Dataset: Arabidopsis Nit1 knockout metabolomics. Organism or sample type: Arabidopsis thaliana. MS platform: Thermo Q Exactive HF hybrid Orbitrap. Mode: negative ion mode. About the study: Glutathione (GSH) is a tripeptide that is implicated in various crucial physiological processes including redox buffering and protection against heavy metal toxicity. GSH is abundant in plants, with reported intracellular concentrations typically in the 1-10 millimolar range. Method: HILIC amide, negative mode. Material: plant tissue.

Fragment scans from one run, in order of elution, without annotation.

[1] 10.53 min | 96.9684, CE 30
# top (70-100%)
78.9578
# mid (10-30%)
96.9685

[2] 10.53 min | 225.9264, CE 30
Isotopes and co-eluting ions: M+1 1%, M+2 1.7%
# top (70-100%)
61.9871
# high (30-70%)
225.9265

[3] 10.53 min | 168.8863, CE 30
# top (70-100%)
122.8931
# low (0-10%)
61.9871

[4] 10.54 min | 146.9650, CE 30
# top (70-100%)
61.9871

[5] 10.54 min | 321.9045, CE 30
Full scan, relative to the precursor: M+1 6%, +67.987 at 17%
# top (70-100%)
191.9458
# high (30-70%)
61.9870
# mid (10-30%)
163.9505

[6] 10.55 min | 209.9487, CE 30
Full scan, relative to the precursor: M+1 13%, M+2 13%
# top (70-100%)
61.9871
# high (30-70%)
209.9488

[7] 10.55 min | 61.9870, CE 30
# top (70-100%)
61.9870

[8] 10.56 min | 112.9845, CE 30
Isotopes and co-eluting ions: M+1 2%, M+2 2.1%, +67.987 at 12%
# top (70-100%)
104.8947	66.4664	53.9576

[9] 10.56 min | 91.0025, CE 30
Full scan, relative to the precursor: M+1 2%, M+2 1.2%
# top (70-100%)
78.8383	62.7415	55.6430

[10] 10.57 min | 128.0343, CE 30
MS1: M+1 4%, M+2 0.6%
# top (70-100%)
128.0343
# low (0-10%)
79.4567	73.7566	57.5904	55.2214

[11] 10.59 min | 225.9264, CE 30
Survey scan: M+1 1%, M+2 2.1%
# top (70-100%)
61.9871
# high (30-70%)
225.9265

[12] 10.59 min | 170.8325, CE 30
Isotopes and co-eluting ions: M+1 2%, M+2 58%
# top (70-100%)
124.8902
# high (30-70%)
170.8325
# low (0-10%)
126.8800	61.9871

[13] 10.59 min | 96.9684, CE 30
# top (70-100%)
78.9578
# mid (10-30%)
96.9684

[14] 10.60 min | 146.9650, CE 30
# top (70-100%)
61.9870

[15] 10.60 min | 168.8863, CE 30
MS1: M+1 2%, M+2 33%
# top (70-100%)
122.8931
# low (0-10%)
61.9871

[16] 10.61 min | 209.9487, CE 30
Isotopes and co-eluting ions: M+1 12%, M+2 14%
# top (70-100%)
209.9488	61.9870

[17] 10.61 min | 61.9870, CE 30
# top (70-100%)
61.9870

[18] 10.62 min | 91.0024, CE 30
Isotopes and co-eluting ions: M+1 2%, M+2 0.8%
# top (70-100%)
81.4843	74.5318	59.2860	52.4570

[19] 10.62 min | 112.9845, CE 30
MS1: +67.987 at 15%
# top (70-100%)
104.9895	97.5323	67.1670	62.6096

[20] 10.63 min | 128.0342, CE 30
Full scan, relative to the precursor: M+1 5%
# top (70-100%)
128.0343
# low (0-10%)
60.1577	50.3646

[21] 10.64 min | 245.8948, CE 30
# top (70-100%)
61.9870
# high (30-70%)
245.8950	199.9012

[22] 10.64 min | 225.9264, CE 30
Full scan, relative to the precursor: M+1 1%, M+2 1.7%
# top (70-100%)
61.9870
# high (30-70%)
225.9265

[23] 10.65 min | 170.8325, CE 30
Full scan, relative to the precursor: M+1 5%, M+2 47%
# top (70-100%)
124.8901
# high (30-70%)
170.8325
# low (0-10%)
126.8800	61.9870

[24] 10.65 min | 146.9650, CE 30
# top (70-100%)
61.9870

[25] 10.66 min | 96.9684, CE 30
# top (70-100%)
78.9578
# mid (10-30%)
96.9682

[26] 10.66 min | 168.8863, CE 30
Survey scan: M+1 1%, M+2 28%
# top (70-100%)
122.8931
# low (0-10%)
61.9871

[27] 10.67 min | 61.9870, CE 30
# top (70-100%)
61.9870

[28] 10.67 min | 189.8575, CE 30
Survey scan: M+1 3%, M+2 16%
# top (70-100%)
143.8642
# high (30-70%)
161.8750
# mid (10-30%)
189.8576	61.9870
# low (0-10%)
101.9508

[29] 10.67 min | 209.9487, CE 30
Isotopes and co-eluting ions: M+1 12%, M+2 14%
# top (70-100%)
61.9870
# high (30-70%)
209.9488

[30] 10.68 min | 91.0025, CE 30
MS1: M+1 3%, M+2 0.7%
# top (70-100%)
91.0290

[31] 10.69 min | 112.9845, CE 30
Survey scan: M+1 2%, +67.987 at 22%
# top (70-100%)
85.3768	85.0289	80.2236	79.7006	78.3668	73.3967	68.9946	67.1878	54.8583

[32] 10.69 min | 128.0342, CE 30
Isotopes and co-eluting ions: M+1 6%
# top (70-100%)
128.0343
# low (0-10%)
95.1408	81.1995	67.5447	64.4814	60.7882

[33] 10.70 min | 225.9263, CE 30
# top (70-100%)
61.9870
# high (30-70%)
225.9264

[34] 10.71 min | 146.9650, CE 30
# top (70-100%)
61.9871

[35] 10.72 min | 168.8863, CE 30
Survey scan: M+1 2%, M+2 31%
# top (70-100%)
122.8931
# low (0-10%)
61.9870

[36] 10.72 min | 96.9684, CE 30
# top (70-100%)
78.9578
# mid (10-30%)
96.9682

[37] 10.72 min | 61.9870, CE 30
# top (70-100%)
61.9870

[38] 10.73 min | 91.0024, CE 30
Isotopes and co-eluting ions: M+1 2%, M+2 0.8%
# top (70-100%)
89.3864	52.9048

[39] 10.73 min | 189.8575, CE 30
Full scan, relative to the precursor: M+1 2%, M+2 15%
# top (70-100%)
143.8642
# high (30-70%)
161.8749
# mid (10-30%)
189.8575	61.9870
# low (0-10%)
101.9509

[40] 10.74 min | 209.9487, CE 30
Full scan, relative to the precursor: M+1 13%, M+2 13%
# top (70-100%)
209.9487	61.9870

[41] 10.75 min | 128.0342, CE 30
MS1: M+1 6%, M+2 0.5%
# top (70-100%)
128.0342
# low (0-10%)
113.0955	112.9097	82.0283

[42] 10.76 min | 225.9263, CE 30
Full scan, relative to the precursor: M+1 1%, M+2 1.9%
# top (70-100%)
225.9264	61.9870

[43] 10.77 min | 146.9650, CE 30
# top (70-100%)
61.9871

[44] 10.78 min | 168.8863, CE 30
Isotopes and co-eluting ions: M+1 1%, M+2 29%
# top (70-100%)
122.8931
# low (0-10%)
61.9871

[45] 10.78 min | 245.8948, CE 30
# top (70-100%)
61.9870
# high (30-70%)
245.8951	199.9011

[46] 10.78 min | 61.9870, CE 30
# top (70-100%)
61.9870

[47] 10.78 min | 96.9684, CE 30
# top (70-100%)
78.9578
# mid (10-30%)
96.9684

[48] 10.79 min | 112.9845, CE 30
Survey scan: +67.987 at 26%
# top (70-100%)
85.0280	69.6558	68.9949	66.5293	56.9451	50.6491

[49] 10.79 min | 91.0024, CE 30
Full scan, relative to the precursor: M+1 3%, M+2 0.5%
# top (70-100%)
56.2751

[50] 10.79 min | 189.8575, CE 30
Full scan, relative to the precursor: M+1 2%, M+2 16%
# top (70-100%)
143.8642
# high (30-70%)
161.8749
# mid (10-30%)
189.8576	61.9870

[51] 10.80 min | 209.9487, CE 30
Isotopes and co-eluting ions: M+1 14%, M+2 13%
# top (70-100%)
61.9870
# high (30-70%)
209.9488

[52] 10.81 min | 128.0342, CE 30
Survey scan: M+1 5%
# top (70-100%)
128.0342
# low (0-10%)
95.7361	94.2397	74.3823	67.8072

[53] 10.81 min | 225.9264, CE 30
# top (70-100%)
61.9870
# high (30-70%)
225.9264

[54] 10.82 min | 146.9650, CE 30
# top (70-100%)
61.9871

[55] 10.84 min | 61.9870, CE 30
# top (70-100%)
61.9870

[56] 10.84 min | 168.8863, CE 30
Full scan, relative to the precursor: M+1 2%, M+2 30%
# top (70-100%)
122.8931
# low (0-10%)
61.9871

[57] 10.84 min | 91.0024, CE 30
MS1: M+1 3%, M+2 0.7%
# top (70-100%)
60.0425	60.0351

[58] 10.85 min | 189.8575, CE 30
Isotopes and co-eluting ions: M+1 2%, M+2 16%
# top (70-100%)
143.8643
# high (30-70%)
161.8750
# mid (10-30%)
189.8575	61.9871
# low (0-10%)
101.9510

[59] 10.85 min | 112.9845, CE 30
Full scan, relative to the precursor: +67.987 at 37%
# top (70-100%)
85.0450	85.0287	80.8715	68.9945

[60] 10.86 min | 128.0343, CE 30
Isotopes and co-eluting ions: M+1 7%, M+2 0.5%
# top (70-100%)
128.0343
# low (0-10%)
85.9796	69.8308	68.8233	57.3161

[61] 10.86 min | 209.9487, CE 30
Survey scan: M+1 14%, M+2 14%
# top (70-100%)
209.9487	61.9871

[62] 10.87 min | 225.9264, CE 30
# top (70-100%)
61.9871
# high (30-70%)
225.9265

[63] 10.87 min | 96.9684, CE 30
# top (70-100%)
78.9578
# mid (10-30%)
96.9684

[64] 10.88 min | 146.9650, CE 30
# top (70-100%)
61.9871

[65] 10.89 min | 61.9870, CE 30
# top (70-100%)
61.9870

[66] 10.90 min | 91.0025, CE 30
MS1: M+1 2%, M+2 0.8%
# top (70-100%)
78.9946	76.5541	71.7486

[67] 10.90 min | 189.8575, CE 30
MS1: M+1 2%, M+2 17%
# top (70-100%)
143.8642
# high (30-70%)
161.8749
# mid (10-30%)
189.8575	61.9871

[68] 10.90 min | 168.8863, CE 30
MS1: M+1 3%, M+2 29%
# top (70-100%)
122.8931
# low (0-10%)
61.9871

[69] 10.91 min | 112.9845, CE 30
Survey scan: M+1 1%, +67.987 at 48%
# top (70-100%)
92.3144	83.4355	50.9693

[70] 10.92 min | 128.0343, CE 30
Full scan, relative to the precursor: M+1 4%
# top (70-100%)
128.0342
# low (0-10%)
122.6598	76.8073	50.4600

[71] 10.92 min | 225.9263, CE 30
# top (70-100%)
61.9870
# high (30-70%)
225.9264

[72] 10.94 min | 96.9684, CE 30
# top (70-100%)
78.9578
# mid (10-30%)
96.9684

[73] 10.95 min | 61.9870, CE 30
# top (70-100%)
61.9870

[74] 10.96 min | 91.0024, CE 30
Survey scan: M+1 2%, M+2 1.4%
# top (70-100%)
81.5378	75.0380	74.2968	71.0055

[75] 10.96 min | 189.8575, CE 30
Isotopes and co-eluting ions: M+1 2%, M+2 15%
# top (70-100%)
143.8642
# high (30-70%)
161.8750
# mid (10-30%)
189.8577	61.9870
# low (0-10%)
101.9506

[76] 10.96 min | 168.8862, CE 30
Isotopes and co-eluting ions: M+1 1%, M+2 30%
# top (70-100%)
122.8931
# low (0-10%)
61.9871

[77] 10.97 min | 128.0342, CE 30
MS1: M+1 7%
# top (70-100%)
128.0343
# low (0-10%)
124.4756	57.1636

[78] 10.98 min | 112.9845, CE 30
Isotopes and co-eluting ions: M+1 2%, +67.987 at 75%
# top (70-100%)
93.1942	64.0179	60.3623	60.1242	58.0211

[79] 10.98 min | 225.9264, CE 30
# top (70-100%)
61.9870
# high (30-70%)
225.9264

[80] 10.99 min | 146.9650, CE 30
# top (70-100%)
61.9871
# low (0-10%)
102.9478

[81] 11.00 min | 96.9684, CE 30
# top (70-100%)
78.9578
# mid (10-30%)
96.9682

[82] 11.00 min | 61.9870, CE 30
# top (70-100%)
61.9870

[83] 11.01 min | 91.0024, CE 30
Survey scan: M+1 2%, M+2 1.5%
# top (70-100%)
88.4710	86.8848	70.5906

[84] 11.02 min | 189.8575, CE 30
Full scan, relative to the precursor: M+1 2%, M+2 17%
# top (70-100%)
143.8642
# high (30-70%)
161.8750
# mid (10-30%)
189.8576	61.9871

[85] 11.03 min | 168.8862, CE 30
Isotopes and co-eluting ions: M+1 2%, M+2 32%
# top (70-100%)
122.8931
# low (0-10%)
61.9870

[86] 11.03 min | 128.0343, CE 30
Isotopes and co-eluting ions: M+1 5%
# top (70-100%)
128.0342
# low (0-10%)
120.8323	52.5565	50.2342

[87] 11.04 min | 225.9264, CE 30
# top (70-100%)
61.9870
# high (30-70%)
225.9264

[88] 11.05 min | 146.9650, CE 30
# top (70-100%)
61.9870
# low (0-10%)
102.9478

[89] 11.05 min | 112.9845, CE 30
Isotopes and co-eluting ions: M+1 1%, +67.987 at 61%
# top (70-100%)
109.4935	96.0857	85.0279	80.5996	68.9943
# high (30-70%)
101.7015

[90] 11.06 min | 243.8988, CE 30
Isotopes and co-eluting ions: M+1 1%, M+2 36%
# top (70-100%)
61.9870
# high (30-70%)
243.8993	197.9062
# low (0-10%)
215.9201	213.9159	151.9156	149.9118	105.9233	103.9192

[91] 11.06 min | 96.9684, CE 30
# top (70-100%)
78.9578
# mid (10-30%)
96.9684
